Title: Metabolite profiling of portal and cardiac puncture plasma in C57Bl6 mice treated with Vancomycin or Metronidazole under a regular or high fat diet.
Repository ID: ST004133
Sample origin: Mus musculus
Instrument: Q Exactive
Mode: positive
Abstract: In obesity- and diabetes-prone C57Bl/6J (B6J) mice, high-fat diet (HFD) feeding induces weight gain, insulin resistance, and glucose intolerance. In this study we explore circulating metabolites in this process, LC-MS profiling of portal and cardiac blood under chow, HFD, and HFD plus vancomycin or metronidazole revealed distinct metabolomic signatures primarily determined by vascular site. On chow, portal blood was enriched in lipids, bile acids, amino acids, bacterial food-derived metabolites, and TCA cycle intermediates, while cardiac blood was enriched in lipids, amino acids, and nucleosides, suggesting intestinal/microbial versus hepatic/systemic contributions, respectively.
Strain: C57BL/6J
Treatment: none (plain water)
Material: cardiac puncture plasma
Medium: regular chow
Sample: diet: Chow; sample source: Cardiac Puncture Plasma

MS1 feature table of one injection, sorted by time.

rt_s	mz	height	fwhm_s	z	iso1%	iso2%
535	193.973	5.3e5	14	-	-	-
535	628.377	1.5e6	9	1	32	-
535	170.957	2.8e5	7	-	-	-
535	171.004	3.0e5	7	-	-	-
536	118.064	2.9e5	10	-	-	-
536	249.151	2.4e5	6	-	-	-
536	162.086	1.7e5	2	-	-	-
536	628.879	1.0e6	7	-	-	-
536	129.978	3.8e5	11	-	-	-
536	102.127	2.5e6	6	-	-	-
536	141.065	9.5e5	6	1	9	-
537	100.075	2.0e5	80	-	-	-
537	176.127	1.6e6	4	-	-	-
537	185.022	1.5e6	13	-	-	-
537	208.038	1.1e6	14	-	-	-
537	606.365	4.7e5	9	-	-	-
538	243.181	9.8e5	3	2	25	-
538	118.085	1.4e6	2	-	-	-
538	176.163	9.8e5	4	1	14	-
538	309.135	2.2e5	3	-	-	-
539	84.959	1.8e6	4	-	-	-
539	102.033	6.9e5	2	-	-	-
539	341.288	6.5e5	3	1	19	-
539	160.036	5.7e5	4	1	9	-
539	176.010	3.3e5	3	-	-	-
539	606.867	2.5e5	9	1	17	-
539	100.111	1.6e5	10	-	-	-
540	245.074	2.5e5	7	1	15	-
540	173.077	3.6e5	8	-	-	-
541	146.979	3.1e5	10	-	-	-
541	102.127	2.5e6	2	-	-	-
541	267.135	1.9e5	3	-	-	-
541	651.393	3.4e5	9	2	39	-
542	650.390	1.2e6	11	-	-	-
542	102.127	2.4e6	1	-	-	-
543	119.092	2.8e5	5	-	-	-
543	102.127	2.3e6	3	1	10	-
544	650.892	7.6e5	8	-	-	-
544	156.041	1.5e6	7	-	-	-
545	81.017	2.5e5	9	-	-	-
545	491.301	1.8e5	2	-	-	-
545	374.223	1.7e5	2	-	-	-
545	119.083	2.2e6	5	1	7	-
545	273.119	7.8e5	3	1	7	-
545	294.211	5.7e5	3	-	-	-
546	126.054	2.3e5	41	-	-	-
547	276.201	2.1e6	4	1	13	-
547	102.127	2.5e6	27	-	-	-
548	628.878	3.1e5	9	-	-	-
549	672.403	1.0e6	9	2	56	-
549	141.113	3.2e5	4	-	-	-
549	159.123	1.5e6	4	1	8	-
550	143.153	3.6e5	306	-	-	-
550	278.216	3.2e5	4	1	13	-
551	119.089	1.1e6	1	-	-	-
551	75.099	4.5e5	1	-	-	-
552	157.169	2.3e6	4	1	10	-
552	243.181	2.7e5	4	-	-	-
552	75.099	4.7e5	13	-	-	-
552	229.117	3.7e5	7	1	12	-
553	112.086	7.2e5	1	-	-	-
554	174.134	5.6e5	4	-	-	-
555	241.029	6.8e5	5	1	6	10
555	140.603	1.6e5	4	-	-	-
555	140.606	7.5e5	4	-	-	-
555	276.099	3.7e5	5	-	-	-
556	292.196	2.5e6	5	-	-	-
556	110.581	1.9e5	4	-	-	-
556	279.202	5.0e5	4	1	13	-
556	293.199	2.9e5	5	1	6	-
556	95.060	1.8e5	4	-	-	-
557	694.415	6.4e5	10	-	-	-
557	450.210	2.6e5	3	1	22	-
557	259.069	1.6e5	4	-	-	-
557	158.091	2.3e5	5	-	-	-
557	349.228	2.5e6	3	1	12	-
557	197.100	1.3e6	5	1	7	-
557	176.115	1.2e6	5	1	6	-
557	130.097	4.3e5	5	-	-	-
557	371.210	3.8e5	3	-	-	-
557	468.956	2.3e5	8	3	74	-
558	694.917	4.5e5	9	2	52	-
558	306.211	1.7e5	4	-	-	-
558	132.101	1.0e6	4	1	7	-
559	145.104	1.3e6	4	-	-	-
559	287.140	3.6e5	4	1	15	-
559	166.083	1.8e5	5	-	-	-
560	189.133	2.3e5	4	-	-	-
560	332.227	2.1e5	4	1	23	-
561	158.117	2.3e6	4	1	9	-
561	110.071	4.3e5	7	1	9	-
561	84.959	4.9e5	2	-	-	-
562	178.058	7.8e5	7	1	7	-
563	162.111	1.8e6	2	-	-	-
563	116.070	7.4e5	1	-	-	-
563	148.042	6.9e5	4	1	5	-
563	672.403	3.3e5	11	-	-	-
563	716.930	3.1e5	10	-	-	-
564	118.085	2.0e6	2	-	-	-
564	716.429	4.6e5	10	1	35	-
564	483.631	3.4e5	8	-	-	-
565	116.070	2.0e6	3	1	5	-
565	115.086	6.7e5	2	1	7	-
565	672.905	2.4e5	11	-	-	-
565	483.966	2.7e5	9	3	48	-
565	155.078	2.3e5	4	-	-	-
566	75.099	4.3e5	1	-	-	-
566	212.102	2.2e5	5	1	13	-
566	84.959	4.3e5	11	-	-	-
567	162.111	1.4e6	11	-	-	-
567	130.086	3.1e5	1	-	-	-
568	89.107	1.0e6	3	1	5	-
568	72.080	7.2e5	3	1	5	-
569	179.004	1.3e6	4	1	6	-
569	89.107	8.7e5	2	1	6	-
569	116.070	1.4e6	1	-	-	-
569	118.085	1.5e6	6	-	-	-
570	116.070	1.9e6	1	-	-	-
570	221.148	4.2e5	3	1	10	-
570	178.058	6.2e5	5	1	10	-
570	203.149	4.4e5	4	1	12	-
571	75.099	4.7e5	11	-	-	-
571	231.064	4.6e5	4	-	-	-
571	151.096	4.6e5	35	-	-	-
571	131.089	1.9e6	4	-	-	-
571	129.101	1.6e6	4	1	8	-
571	163.132	7.4e5	153	-	-	-
571	128.070	1.8e5	64	-	-	-
572	84.080	1.9e6	4	1	8	-
572	498.307	4.8e5	8	1	17	-
572	185.068	3.4e5	5	1	6	-
572	694.917	2.9e5	6	1	22	-
572	177.122	2.4e5	4	-	-	-
572	101.107	1.6e5	4	-	-	-
572	125.985	2.0e6	2	-	-	-
572	132.076	5.0e5	7	-	-	-
572	191.076	5.6e5	5	-	-	-
572	738.441	3.3e5	9	2	63	-
573	170.097	4.3e5	4	-	-	-
573	293.216	1.7e5	3	-	-	-
573	226.115	3.8e5	4	-	-	-
573	143.081	2.4e6	2	-	-	-
573	125.986	1.8e6	2	-	-	-
573	204.133	6.4e5	4	-	-	-
573	170.091	6.1e5	6	-	-	-
573	309.163	3.1e5	6	-	-	-
574	205.153	7.7e5	3	1	10	-
574	217.153	2.8e5	3	-	-	-
574	498.641	3.5e5	7	3	57	-
575	165.062	1.7e5	4	-	-	-
575	203.138	6.8e5	3	-	-	-
576	246.154	3.4e5	3	1	15	-
576	225.119	1.6e5	4	-	-	-
577	109.075	4.7e5	1	-	-	-
577	84.959	3.2e5	15	-	-	-
578	118.085	7.0e5	3	-	-	-
578	127.099	2.6e5	4	1	4	-
578	144.101	4.3e5	2	-	-	-
579	109.075	9.8e5	3	1	6	-
579	716.428	2.2e5	10	2	66	-
579	191.138	9.4e5	5	1	9	-
579	513.651	1.9e5	7	-	-	-
581	144.101	1.2e6	4	1	7	-
581	188.127	7.3e5	15	-	-	-
581	483.632	1.7e5	9	3	70	-
581	122.071	1.8e6	5	-	-	-
581	512.982	4.3e5	9	3	91	-
581	144.047	3.6e5	5	-	-	-
583	138.102	3.9e5	4	-	-	-
583	260.170	2.8e5	5	1	11	-
585	178.085	2.8e5	5	-	-	-
587	527.992	3.0e5	9	3	49	-
587	498.307	2.3e5	12	1	15	-
587	174.159	2.1e5	5	-	-	-
588	527.658	3.5e5	10	-	-	-
589	75.099	4.4e5	3	-	-	-
589	435.110	7.9e5	3	1	20	8
589	170.091	2.0e5	5	-	-	-
589	207.068	5.1e5	4	2	21	-
589	148.042	3.1e5	3	1	6	-
590	413.128	1.1e6	4	1	18	8
590	498.641	1.8e5	8	3	51	-
590	75.099	4.1e5	1	-	-	-
590	130.086	5.4e5	4	-	-	-
591	204.146	1.8e5	5	-	-	-
592	158.026	1.1e6	96	-	-	-
593	75.099	4.2e5	1	-	-	-
593	542.668	2.0e5	10	-	-	-
594	75.099	4.3e5	4	-	-	-
595	170.091	1.4e6	2	-	-	-
596	227.112	1.0e6	5	1	9	-
596	542.333	2.4e5	10	-	-	-
596	102.127	2.2e6	14	-	-	-
596	241.153	8.4e5	8	1	11	1
596	171.185	4.5e5	111	-	-	-
596	143.996	3.8e5	70	-	-	-
598	404.172	3.7e5	4	1	24	-
598	272.088	1.9e5	6	2	23	-
599	75.099	4.1e5	3	-	-	-
600	75.099	4.0e5	1	-	-	-
600	244.110	1.9e5	4	1	11	-
601	75.099	4.6e5	1	-	-	-
601	527.992	1.7e5	11	-	-	-
601	192.073	2.1e5	8	-	-	-
601	124.086	1.7e5	5	1	5	-
602	75.099	4.2e5	2	-	-	-
602	171.095	3.7e5	10	1	10	-
602	126.054	2.1e5	23	-	-	-
604	557.007	1.7e5	9	-	-	-
607	167.012	1.3e6	126	-	-	-
607	171.148	6.3e5	7	-	-	-
611	357.210	3.6e5	6	-	-	-
612	170.091	7.1e5	5	-	-	-
613	231.169	2.2e5	4	1	14	-
613	161.127	4.3e5	5	1	8	-
613	355.152	2.1e5	8	1	19	-
613	126.054	2.1e5	7	-	-	-
615	177.122	1.8e5	7	-	-	-
619	75.099	4.5e5	5	-	-	-
619	102.127	2.2e6	12	-	-	-
620	128.070	1.7e5	4	-	-	-
621	113.107	3.1e5	2	-	-	-
623	113.107	6.2e5	4	-	-	-
623	163.132	7.4e5	14	-	-	-
624	75.099	4.1e5	2	-	-	-
625	198.123	3.2e5	4	-	-	-
626	84.959	2.2e5	61	-	-	-
630	164.073	2.8e5	5	1	8	6
630	102.127	2.1e6	4	-	-	-
634	102.127	2.1e6	3	-	-	-
636	118.064	2.0e5	8	-	-	-
636	128.070	1.6e5	9	1	5	-
637	102.127	2.2e6	7	-	-	-
637	280.090	2.1e6	3	1	8	1
637	121.068	7.1e5	3	-	-	-
637	171.148	6.7e5	76	-	-	-
637	104.106	3.5e5	5	-	-	-
638	176.127	2.4e5	5	1	9	-
640	163.132	6.9e5	25	-	-	-
641	260.195	1.6e5	4	-	-	-
643	118.064	1.8e5	4	-	-	-
644	102.127	2.2e6	6	-	-	-
644	100.075	1.9e5	34	-	-	-
645	126.054	2.1e5	39	-	-	-
646	128.070	1.8e5	3	-	-	-
648	118.064	1.8e5	13	-	-	-
649	75.099	4.4e5	6	-	-	-
652	102.127	2.1e6	5	-	-	-
652	75.099	3.8e5	2	-	-	-
655	246.179	1.3e6	5	1	12	1
655	75.099	4.3e5	3	-	-	-
655	123.593	3.2e5	4	-	-	-
656	102.127	2.0e6	9	-	-	-
658	205.153	4.1e5	5	-	-	-
661	128.070	1.6e5	5	-	-	-
664	102.127	2.0e6	4	-	-	-
665	242.640	8.8e5	6	2	24	-
666	100.075	1.8e5	18	-	-	-
669	118.064	1.9e5	36	-	-	-
671	143.996	2.9e5	6	-	-	-
671	102.127	2.1e6	26	-	-	-
673	128.070	1.6e5	3	-	-	-
673	129.101	7.8e5	2	-	-	-
675	184.072	1.2e6	13	-	-	-
675	129.101	1.1e6	5	-	-	-
677	128.070	1.8e5	4	-	-	-
678	125.986	8.2e5	3	-	-	-
679	79.021	2.6e6	1	-	-	-
680	125.985	9.0e5	35	-	-	-
680	130.086	2.6e5	7	-	-	-
681	214.646	1.8e5	5	2	26	-
682	163.132	7.3e5	43	-	-	-
682	75.099	4.1e5	7	-	-	-
686	128.070	1.8e5	2	-	-	-
689	100.075	1.9e5	130	-	-	-
689	75.099	4.1e5	1	-	-	-
690	75.099	4.4e5	8	-	-	-
692	357.247	1.0e6	5	1	18	2
696	118.064	1.8e5	8	-	-	-
697	75.100	4.0e5	1	-	-	-
698	128.070	1.6e5	7	-	-	-
699	75.099	4.0e5	2	-	-	-
702	75.099	4.1e5	2	-	-	-
703	75.099	3.9e5	1	-	-	-
707	185.127	2.6e5	6	-	-	-
710	102.127	2.1e6	8	-	-	-
710	171.148	5.9e5	88	-	-	-
710	171.185	4.0e5	99	-	-	-
710	163.132	7.0e5	26	-	-	-
712	102.127	2.1e6	1	-	-	-
712	75.099	4.2e5	5	-	-	-
713	102.127	2.0e6	3	-	-	-
714	125.986	8.2e5	2	-	-	-
715	146.164	1.0e6	141	-	-	-
716	118.064	1.8e5	32	-	-	-
718	79.021	2.6e6	2	-	-	-
720	75.099	3.8e5	2	-	-	-
720	84.959	1.8e5	103	-	-	-
721	102.127	1.9e6	3	-	-	-
723	79.021	2.5e6	2	-	-	-
724	79.021	2.5e6	2	-	-	-
724	128.070	1.8e5	4	-	-	-
725	79.021	2.5e6	1	-	-	-
725	79.021	2.5e6	1	-	-	-
726	125.986	8.0e5	14	-	-	-
726	79.021	2.5e6	2	-	-	-
726	75.099	4.2e5	1	-	-	-
726	141.958	3.8e5	68	-	-	-
727	75.099	3.8e5	1	-	-	-
729	75.099	4.0e5	5	-	-	-
729	126.054	2.2e5	19	-	-	-
729	79.021	2.6e6	4	-	-	-
729	102.127	2.0e6	14	-	-	-
734	75.099	3.9e5	1	-	-	-
734	125.985	7.7e5	5	-	-	-
735	128.070	1.7e5	5	-	-	-
736	79.021	2.5e6	1	-	-	-
736	125.985	8.0e5	21	-	-	-
737	79.021	2.4e6	1	-	-	-
737	79.021	2.3e6	1	-	-	-
738	75.100	3.6e5	1	-	-	-
739	126.054	2.2e5	12	-	-	-
740	102.127	1.9e6	5	-	-	-
740	75.099	4.2e5	3	-	-	-
741	79.021	2.5e6	4	-	-	-
742	128.070	1.7e5	4	-	-	-
743	79.021	2.6e6	2	-	-	-
747	79.021	2.4e6	1	-	-	-
748	118.064	1.7e5	7	-	-	-
748	126.054	2.1e5	6	-	-	-
749	79.021	2.5e6	2	-	-	-
751	128.070	1.6e5	4	-	-	-
752	126.054	2.3e5	8	-	-	-
753	102.127	1.9e6	10	-	-	-
753	79.021	2.5e6	3	-	-	-
754	128.070	1.7e5	3	-	-	-
757	118.064	1.7e5	9	-	-	-
758	125.986	7.4e5	3	-	-	-
759	128.070	1.7e5	4	-	-	-
761	79.021	2.4e6	2	-	-	-
761	102.127	1.9e6	7	-	-	-
763	125.986	7.8e5	4	-	-	-
764	79.021	2.5e6	2	-	-	-
764	128.070	1.6e5	2	-	-	-
765	102.127	2.0e6	15	-	-	-
766	75.099	3.8e5	1	-	-	-
766	128.070	1.7e5	3	-	-	-
767	126.054	2.3e5	11	-	-	-
768	128.070	1.7e5	4	-	-	-
771	118.064	1.8e5	22	-	-	-
773	141.958	5.3e5	47	-	-	-
775	171.148	5.5e5	2	-	-	-
775	128.070	1.6e5	3	-	-	-
776	163.132	7.1e5	73	-	-	-
776	125.985	7.7e5	15	-	-	-
777	79.021	2.6e6	4	-	-	-
777	75.099	4.1e5	10	-	-	-
779	128.070	1.6e5	2	-	-	-
781	128.070	1.6e5	2	1	5	-
782	102.127	1.9e6	13	-	-	-
784	79.021	2.4e6	5	-	-	-
784	118.064	1.7e5	3	-	-	-
785	75.099	4.0e5	7	-	-	-
786	141.958	6.1e5	9	1	3	-
786	75.099	3.5e5	1	-	-	-
787	171.148	5.9e5	19	-	-	-
787	79.021	2.4e6	3	-	-	-
792	128.070	1.6e5	12	-	-	-
792	79.021	2.4e6	5	-	-	-
794	141.958	5.5e5	6	-	-	-
794	75.099	3.8e5	3	-	-	-
794	126.054	2.4e5	24	1	7	-
797	79.021	2.1e6	1	-	-	-
798	75.099	3.9e5	7	-	-	-
798	151.625	2.5e5	6	2	21	-
798	118.064	1.9e5	20	-	-	-
799	128.070	1.7e5	3	-	-	-
803	171.185	3.8e5	40	-	-	-
804	79.021	2.3e6	2	-	-	-
804	125.985	7.1e5	22	-	-	-
804	79.021	2.3e6	1	-	-	-
804	75.099	4.2e5	4	-	-	-
807	102.127	1.9e6	4	-	-	-
808	125.986	7.1e5	8	-	-	-
808	128.070	1.7e5	4	-	-	-
808	75.099	3.9e5	3	-	-	-
809	126.054	2.6e5	9	-	-	-
811	79.021	2.2e6	2	-	-	-
812	75.099	3.8e5	5	-	-	-
814	128.070	1.7e5	7	-	-	-
815	79.021	2.2e6	5	-	-	-
815	125.986	7.0e5	1	-	-	-
816	75.099	3.8e5	4	-	-	-
817	125.986	6.8e5	3	-	-	-
818	79.021	2.2e6	3	-	-	-
818	118.064	1.9e5	37	-	-	-
820	125.986	6.5e5	1	-	-	-
820	75.099	3.7e5	2	-	-	-
821	125.986	6.7e5	2	-	-	-
822	79.021	2.2e6	4	-	-	-
